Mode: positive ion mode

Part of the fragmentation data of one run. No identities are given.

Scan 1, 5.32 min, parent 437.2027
96.050 17
98.058 29
102.054 16
138.055 65
138.065 28
144.063 16
158.086 16
168.066 100
168.087 19
198.125 25
204.082 44
222.969 19
224.985 17
362.672 19
374.880 19
376.135 19
409.713 17
419.166 25

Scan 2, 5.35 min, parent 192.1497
76.047 6
77.039 7
79.053 5
89.040 17
90.046 13
103.057 22
104.055 5
105.070 100
106.072 8
107.048 18
125.001 5
133.064 43
133.097 5
134.067 18
135.044 50
137.043 5
147.023 5
182.086 5

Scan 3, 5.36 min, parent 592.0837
112.052 38
228.025 40
230.033 33
242.033 62
243.051 31
243.065 37
297.002 38
316.036 86
336.033 34
370.041 41
382.053 91
400.052 42
416.047 97
426.037 100
439.107 35
444.048 75
534.036 35
548.046 43

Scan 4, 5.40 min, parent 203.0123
84.961 96
89.037 57
101.062 67
101.939 70
118.944 100
130.962 59
132.974 61
135.090 46
140.065 65
143.048 48
155.048 57
156.072 98
157.050 50
160.080 54
164.983 54
173.091 65
177.954 57
177.993 65

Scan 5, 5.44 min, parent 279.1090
135.945 24
136.952 37
149.025 57
150.030 16
158.974 22
165.057 23
171.035 21
176.985 100
178.999 32
194.994 17
196.002 17
201.048 22
202.996 18
219.054 26
220.054 21
232.104 17
250.108 36
250.140 14

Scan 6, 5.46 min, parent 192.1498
79.054 10
89.037 6
90.046 10
95.049 4
96.054 4
103.053 15
105.070 85
106.074 6
107.051 14
107.061 4
107.074 5
115.081 4
118.058 4
133.065 100
133.092 10
134.068 5
134.075 6
135.047 35

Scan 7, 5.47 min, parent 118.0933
92.055 100
98.852 33
103.021 78
103.054 69
107.864 31
109.023 83
111.982 81
113.964 75

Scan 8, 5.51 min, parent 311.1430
84.046 43
91.050 24
107.051 18
110.061 19
119.050 22
122.070 18
123.043 54
136.076 42
144.044 23
149.038 17
165.057 100
182.078 59
192.138 56
202.084 58
248.089 20
255.028 20
259.077 18
294.101 20

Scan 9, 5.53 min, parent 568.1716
130.052 24
170.028 13
177.034 55
185.041 16
197.037 13
231.045 59
233.045 14
235.021 13
243.034 18
288.075 17
306.076 17
421.080 24
421.098 28
475.088 21
523.341 13
550.126 100
551.136 35
552.128 17

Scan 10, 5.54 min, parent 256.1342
85.027 100
86.061 13
93.067 11
94.064 19
100.079 12
104.051 14
105.057 12
131.060 12
132.085 12
133.088 21
144.112 12
176.001 13
176.981 25
177.158 12
178.068 12
185.982 13
201.924 15
203.015 12

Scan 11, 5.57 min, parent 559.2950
84.043 40
121.077 37
186.075 31
194.079 24
210.081 28
227.927 25
232.117 24
232.134 37
250.115 100
295.126 29
298.341 24
319.130 24
339.654 26
391.801 25
461.198 31
471.538 29
481.685 26
501.886 26

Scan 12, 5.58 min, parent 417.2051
119.091 17
120.082 17
131.076 18
157.077 38
158.078 30
163.144 17
166.052 20
172.079 18
179.071 18
199.034 17
273.055 21
286.123 22
288.135 59
289.143 21
373.200 18
378.827 19
399.165 25
417.201 100

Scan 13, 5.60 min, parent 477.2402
130.064 8
146.061 5
158.052 7
158.064 5
159.081 5
202.102 9
225.102 6
271.110 7
271.117 7
288.135 25
315.095 6
372.151 8
399.167 7
417.180 100
417.230 5
418.175 16
460.175 6
461.172 6

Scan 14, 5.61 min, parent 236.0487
84.045 82
91.056 46
104.050 51
118.064 56
120.083 53
128.049 46
130.068 100
131.049 37
131.060 40
132.043 55
132.066 49
132.081 78
133.074 37
146.058 57
158.063 39
160.081 62
193.031 46
202.096 62

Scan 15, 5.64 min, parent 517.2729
104.049 2
121.077 35
122.080 3
130.050 3
186.101 4
187.086 4
232.108 25
232.134 2
233.092 6
233.108 2
250.119 100
250.156 3
250.167 2
251.122 13
252.120 2

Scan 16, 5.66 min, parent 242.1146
78.035 67
110.058 61
113.046 74
121.077 100
122.061 59
125.054 85
127.026 59
136.067 63
137.058 67
166.092 70
170.083 65
180.070 93
186.099 76
197.128 70
197.177 67
205.197 74
220.035 61
226.153 70

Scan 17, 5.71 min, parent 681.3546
121.077 93
121.087 29
232.110 36
233.113 16
238.070 9
250.118 100
250.140 16
251.119 29
251.131 18
256.081 16
263.114 10
412.166 24
413.168 14
432.182 31
432.216 22
524.390 12
588.136 11
591.907 9

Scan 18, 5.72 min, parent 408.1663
86.098 39
117.068 41
144.081 54
168.053 37
170.059 46
171.044 54
172.076 82
175.086 41
187.082 68
198.056 51
200.074 100
201.094 56
218.081 57
262.055 39
262.069 99
263.078 75
279.106 93
347.123 39

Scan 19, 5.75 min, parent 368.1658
84.057 30
104.054 35
121.078 100
130.056 62
146.061 46
146.070 37
155.084 29
158.070 38
178.050 30
227.107 30
230.063 31
237.080 36
238.122 32
250.117 36
265.074 31
296.090 32
353.066 29
358.135 29

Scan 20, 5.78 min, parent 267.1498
84.044 17
91.054 12
93.071 10
103.054 14
121.065 100
122.068 14
130.049 13
130.064 3
138.093 20
175.088 3
221.131 13
250.107 32
250.129 2
250.145 2
251.111 6

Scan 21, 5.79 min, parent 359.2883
84.080 100
105.044 20
129.102 35
129.114 32
178.087 20
183.152 22
201.085 22
227.033 23
228.123 26
250.121 20
255.100 33
296.941 22
300.896 21
310.137 23
321.116 33
326.122 23
332.076 22
350.118 25

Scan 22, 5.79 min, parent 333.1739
84.961 18
86.100 17
87.063 17
130.066 100
131.063 17
132.083 59
159.091 83
170.060 43
175.113 17
187.084 18
199.103 26
211.041 19
233.102 49
250.104 23
265.122 18
299.127 17
316.137 26
317.135 28

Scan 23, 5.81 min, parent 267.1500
84.044 18
85.048 2
91.054 9
93.070 8
103.054 16
121.065 100
122.068 16
130.050 33
138.092 22
204.106 3
211.091 2
221.128 16
222.078 4
238.099 2
250.107 26
250.135 5
251.108 4

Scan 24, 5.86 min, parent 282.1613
106.066 21
109.064 30
120.043 13
121.053 10
121.076 100
122.082 13
136.063 10
136.066 13
136.076 49
136.086 17
159.092 10
187.087 11
232.107 51
233.091 13
241.082 10
249.089 10
250.119 23
280.098 10

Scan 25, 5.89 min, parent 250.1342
91.054 37
103.054 21
104.079 12
107.087 23
110.096 13
116.065 23
119.091 12
121.074 46
150.992 14
164.078 14
175.074 27
187.040 13
191.035 13
191.071 27
193.085 100
232.116 40
233.079 14
233.108 18

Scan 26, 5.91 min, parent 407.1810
84.050 10
132.083 63
145.080 15
158.061 13
167.080 10
198.128 10
226.074 10
253.985 10
261.090 100
261.115 10
261.142 25
262.935 9
300.126 10
320.126 16
352.036 13
389.138 13
405.184 12
405.216 16

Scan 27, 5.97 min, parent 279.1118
120.080 18
129.070 17
135.938 16
136.948 17
148.991 30
149.023 100
150.029 26
153.073 24
153.956 42
158.094 16
158.975 18
171.032 16
176.985 82
201.047 37
203.001 28
219.058 26
236.033 18
246.087 18

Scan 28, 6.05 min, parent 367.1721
121.079 33
142.067 17
144.087 32
146.059 36
159.091 31
188.070 64
202.077 22
218.065 37
229.098 53
230.098 22
247.100 16
276.123 65
296.094 19
314.093 23
331.165 16
332.112 100
349.139 92
350.146 22

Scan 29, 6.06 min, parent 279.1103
84.080 16
128.061 17
135.944 16
136.062 62
136.956 27
148.994 16
149.024 100
153.957 34
162.039 24
162.056 28
162.070 14
176.981 65
194.998 22
202.998 32
219.059 13
220.061 22
238.051 18
277.117 14

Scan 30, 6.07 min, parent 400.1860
120.045 37
121.064 26
151.073 19
160.067 20
211.003 19
230.087 25
243.056 19
245.108 29
249.085 26
264.101 100
265.101 25
299.002 19
307.697 20
315.098 20
342.005 19
349.660 28
363.162 19
400.189 29

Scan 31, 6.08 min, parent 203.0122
91.052 6
115.054 32
117.056 16
118.064 21
118.946 3
118.981 3
130.065 6
131.976 4
132.081 11
142.067 20
143.074 15
144.079 11
146.061 100
159.091 11
160.076 6
170.058 19
174.109 3
188.073 41

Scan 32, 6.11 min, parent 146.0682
89.039 24
90.041 9
90.045 10
91.054 61
91.064 10
92.058 4
115.056 18
116.051 7
117.056 42
118.065 100
119.069 17
128.050 21
128.059 11
141.056 11
143.073 21
143.092 4
144.080 65
146.071 10

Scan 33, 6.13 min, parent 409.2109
118.066 6
132.081 4
143.073 2
144.081 12
146.060 42
147.064 4
159.092 7
170.060 5
188.071 100
189.073 11
205.097 48
206.101 6

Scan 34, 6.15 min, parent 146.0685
89.039 17
90.045 7
91.055 37
92.058 11
105.046 3
115.055 4
116.049 6
117.058 39
117.071 20
118.065 100
119.049 4
119.060 6
128.060 4
129.054 4
142.072 4
143.073 33
144.081 65
144.125 3

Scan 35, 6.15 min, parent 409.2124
118.065 5
132.080 3
142.067 2
143.072 4
144.081 10
146.060 41
147.064 4
159.091 7
170.060 6
188.071 100
189.073 11
205.097 47
205.130 2
206.102 7

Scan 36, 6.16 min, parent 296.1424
84.044 65
95.049 25
120.045 46
122.060 100
130.050 44
135.055 54
136.062 76
150.055 86
151.062 79
152.061 11
167.082 96
189.103 11
201.065 35
233.092 57
234.096 11
264.098 20
278.113 15
279.099 11

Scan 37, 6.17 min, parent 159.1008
81.032 17
89.036 35
98.983 18
106.067 20
112.074 21
115.060 21
116.060 19
117.056 31
118.943 19
130.064 36
130.073 19
131.067 35
131.075 35
132.079 100
132.990 17
133.078 11
142.064 31
148.027 21

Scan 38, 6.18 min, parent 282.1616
116.072 3
130.050 3
135.092 23
136.094 3
136.108 3
136.954 3
146.081 4
147.055 3
154.966 3
159.093 3
177.102 100
178.106 10
181.099 3
204.114 7
205.097 3
240.135 55
241.138 3
280.101 4

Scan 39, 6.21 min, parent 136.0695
80.049 63
90.035 54
90.047 100
91.055 46
92.027 49
95.049 22
108.020 59
109.064 78
119.155 32
120.041 100
125.857 24
134.095 56

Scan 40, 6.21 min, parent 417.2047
118.087 100
123.082 22
149.027 24
153.117 20
157.075 68
159.095 39
185.074 26
185.092 21
240.084 24
250.113 29
288.133 75
317.058 35
321.097 21
354.120 24
385.148 24
390.100 22
399.158 24
415.166 21

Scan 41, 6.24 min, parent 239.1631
89.058 100
94.063 30
95.088 25
116.059 23
120.084 41
133.088 30
136.955 21
140.051 25
151.073 21
172.005 40
177.099 43
183.074 43
186.089 34
191.081 23
197.171 22
203.087 22
210.108 28
216.939 21

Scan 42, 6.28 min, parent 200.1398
84.052 33
84.938 30
84.960 46
88.930 28
99.951 32
108.055 26
113.966 56
115.055 27
135.118 30
141.958 60
146.964 27
148.977 36
154.123 100
156.964 28
159.962 34
176.991 31
180.053 36
198.051 27

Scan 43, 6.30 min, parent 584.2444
138.073 31
146.061 20
149.075 45
218.970 20
231.041 42
250.121 20
288.066 26
312.755 22
392.144 20
442.168 23
443.123 21
454.139 100
488.103 22
511.074 21
517.208 23
566.194 25
567.205 27
575.486 23

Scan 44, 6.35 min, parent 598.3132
110.069 100
166.054 21
193.042 22
209.110 32
213.145 22
223.155 36
250.140 21
251.154 25
275.966 24
282.926 22
336.070 30
337.136 21
338.144 57
356.168 21
424.093 21
426.104 25
545.552 22
596.766 23

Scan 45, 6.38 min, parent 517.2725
84.044 3
106.065 3
121.076 46
122.079 3
130.048 3
186.102 6
187.089 5
232.108 31
232.130 6
233.092 7
233.106 4
233.122 3
250.119 100
250.144 11
251.124 13
268.129 18
269.127 3
388.194 4

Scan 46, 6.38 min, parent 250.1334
84.048 35
89.038 32
91.053 22
94.065 17
103.053 41
104.050 30
106.067 69
120.080 65
120.096 18
121.077 80
130.051 45
157.017 17
164.097 18
187.086 30
193.084 24
208.003 19
232.107 100
234.111 18

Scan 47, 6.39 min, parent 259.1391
84.044 40
91.054 12
94.065 20
104.049 17
106.065 45
119.060 5
121.076 100
122.058 6
122.076 15
130.050 21
132.063 5
155.076 8
175.090 13
176.985 9
187.086 16
221.093 5
232.107 30
233.095 11

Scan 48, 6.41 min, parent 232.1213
82.053 26
116.035 30
121.049 23
152.072 100
152.080 41
152.089 30
159.069 31
170.075 91
174.995 26
175.104 24
175.968 38
178.021 25
188.101 24
198.100 24
204.083 26
204.109 24
207.099 26
208.089 24

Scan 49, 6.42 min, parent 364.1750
130.048 33
132.050 16
146.059 28
158.054 17
171.097 23
172.075 100
200.069 49
202.083 19
217.099 32
218.072 19
218.092 21
219.085 44
234.063 29
234.097 20
235.106 46
302.131 23
320.144 43
347.116 24

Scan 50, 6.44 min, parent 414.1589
135.028 11
147.025 18
164.052 26
182.063 12
250.053 100
251.053 16
267.079 47
267.089 48
268.065 20
268.083 38
269.075 12
275.095 11
285.088 14
286.091 16
293.093 19
321.091 43
339.101 20
396.139 14

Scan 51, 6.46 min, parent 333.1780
90.063 10
113.109 8
129.059 13
130.051 15
144.067 16
145.077 100
145.101 8
146.079 14
153.072 8
154.089 8
158.088 8
159.091 16
169.078 8
187.087 29
204.111 13
249.789 10
299.188 8
314.886 8

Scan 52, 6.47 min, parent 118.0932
101.059 37
103.060 33
115.012 100

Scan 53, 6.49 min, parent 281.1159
91.053 15
108.912 9
121.027 23
136.064 14
136.955 13
146.054 9
149.023 100
150.982 13
154.964 13
175.108 11
179.001 15
183.031 14
205.016 20
219.053 25
220.133 15
221.166 9
258.166 10
279.092 49

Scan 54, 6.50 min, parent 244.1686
84.088 11
84.965 11
85.030 58
86.032 11
107.059 11
118.066 21
125.046 13
130.049 12
143.041 21
177.980 14
185.080 100
187.088 23
200.158 23
201.124 11
202.115 12
203.102 12
214.096 13
217.061 12

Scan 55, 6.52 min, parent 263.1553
83.046 48
91.058 52
106.070 52
113.106 45
120.042 45
123.071 50
158.055 48
159.947 47
159.970 100
161.016 80
176.985 98
180.983 50
190.033 47
199.157 45
200.092 53
218.129 45
219.023 83
230.028 55

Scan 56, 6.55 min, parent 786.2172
136.062 27
136.076 5
137.062 7
250.094 8
250.119 10
291.015 6
348.071 100
348.100 10
349.067 9
359.131 6
360.146 5
396.093 9
421.113 9
439.098 63
440.108 16
458.100 5
698.733 5
783.300 5

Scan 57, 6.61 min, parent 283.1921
84.045 33
89.060 100
95.082 24
104.051 32
133.085 26
138.079 26
157.123 29
167.082 26
169.072 27
187.038 32
190.963 27
197.042 26
199.077 23
207.130 25
232.108 23
238.126 23
242.121 32
281.105 40

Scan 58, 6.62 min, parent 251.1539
91.055 21
103.055 30
105.070 20
115.055 15
120.080 65
120.093 16
122.029 17
128.048 17
130.050 17
162.134 12
166.085 14
188.109 67
188.127 22
189.114 15
193.086 16
193.099 16
204.070 36
234.113 100

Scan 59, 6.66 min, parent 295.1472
84.044 14
103.054 16
107.051 3
120.081 100
121.085 8
130.049 9
130.065 3
131.050 4
149.062 5
166.087 67
166.116 6
167.091 4
167.097 3
186.092 12
186.113 3
232.097 8
233.103 4
278.103 15

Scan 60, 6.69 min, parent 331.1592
117.055 14
130.052 27
130.067 34
131.069 9
132.068 8
142.052 10
155.061 14
157.072 10
158.059 9
169.074 16
185.070 100
185.090 12
185.099 7
186.078 34
189.079 8
202.093 9
205.099 8
316.131 9

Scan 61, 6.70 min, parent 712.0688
86.096 10
130.080 10
171.115 12
173.130 100
174.123 18
201.124 66
226.116 10
228.131 28
244.130 19
262.109 18
274.100 18
300.186 40
384.175 11
403.259 11
436.243 12
467.232 15
706.379 13
712.076 13

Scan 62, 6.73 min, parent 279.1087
118.943 16
120.078 14
121.025 15
121.035 16
135.946 38
136.954 40
149.025 100
153.953 19
158.974 60
176.983 38
178.998 26
183.041 16
200.000 20
201.045 17
202.998 17
219.059 42
220.063 17
242.078 17

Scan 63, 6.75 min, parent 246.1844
85.028 100
86.031 9
117.936 3
118.064 3
131.971 3
145.079 3
155.059 5
173.022 2
187.061 3
187.098 26
188.088 4
188.102 7
201.102 3
208.076 3
218.085 6
227.142 3
230.091 3
246.184 13

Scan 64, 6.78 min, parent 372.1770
130.050 7
167.078 9
180.080 37
182.089 9
182.100 8
186.097 8
194.087 12
207.092 6
209.083 8
210.095 17
225.101 24
249.102 7
250.118 12
250.152 14
310.080 7
354.142 100
354.168 15
355.140 8

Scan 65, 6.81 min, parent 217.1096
103.054 24
104.057 19
123.985 23
129.054 19
131.092 22
134.972 25
136.077 19
143.083 41
144.083 100
144.979 19
145.075 27
148.992 28
154.074 23
155.974 22
169.074 20
176.992 34
190.033 21
199.149 20

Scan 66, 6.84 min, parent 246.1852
84.082 2
85.028 100
86.032 5
144.102 9
187.096 27
188.102 3

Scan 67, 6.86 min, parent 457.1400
110.071 9
175.086 8
189.097 7
191.098 8
216.075 7
218.082 9
229.114 8
243.086 38
244.094 13
359.121 9
359.125 16
359.141 19
414.104 18
421.094 8
439.101 100
439.148 13
440.089 7
440.108 21

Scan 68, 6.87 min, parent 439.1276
143.026 61
153.070 59
197.107 77
198.072 85
199.104 95
200.083 66
216.076 100
229.105 59
243.095 89
247.113 82
250.128 61
261.129 59
262.968 67
263.122 57
304.010 69
341.122 67
396.087 75
405.170 59

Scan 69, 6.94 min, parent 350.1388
79.054 6
91.054 7
106.065 100
107.068 11
114.000 9
114.038 9
118.064 15
146.062 9
147.027 7
160.043 38
164.055 10
174.055 42
192.047 54
193.059 8
211.070 10
218.025 11
259.091 6
305.095 6

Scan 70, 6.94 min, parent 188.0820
84.959 18
88.019 21
89.038 23
90.044 22
115.055 57
116.067 20
116.971 25
121.049 21
130.070 17
131.069 26
137.041 24
142.063 44
148.954 22
168.051 21
169.913 25
170.063 100
170.167 15
171.087 18

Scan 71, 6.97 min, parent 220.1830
94.038 13
100.966 11
102.055 12
102.969 21
118.953 11
119.051 14
121.062 21
125.060 12
136.954 11
143.087 19
144.992 11
148.991 29
153.956 25
161.095 100
162.099 51
174.987 12
190.986 12
194.992 23

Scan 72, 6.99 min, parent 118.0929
92.048 54
100.122 37
113.959 100

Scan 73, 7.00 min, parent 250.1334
91.053 68
96.047 25
107.050 26
115.053 26
119.029 32
121.077 100
125.001 40
132.043 24
149.061 30
158.094 26
175.088 28
177.055 27
179.971 26
185.073 26
187.087 44
193.084 27
209.977 25
232.113 89

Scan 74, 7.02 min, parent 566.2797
120.043 5
135.052 5
137.075 8
138.077 5
175.089 8
203.086 18
246.087 6
248.103 7
253.112 7
264.082 7
264.096 31
264.119 10
265.099 10
266.112 100
267.118 11
312.004 6
366.151 5
382.207 4
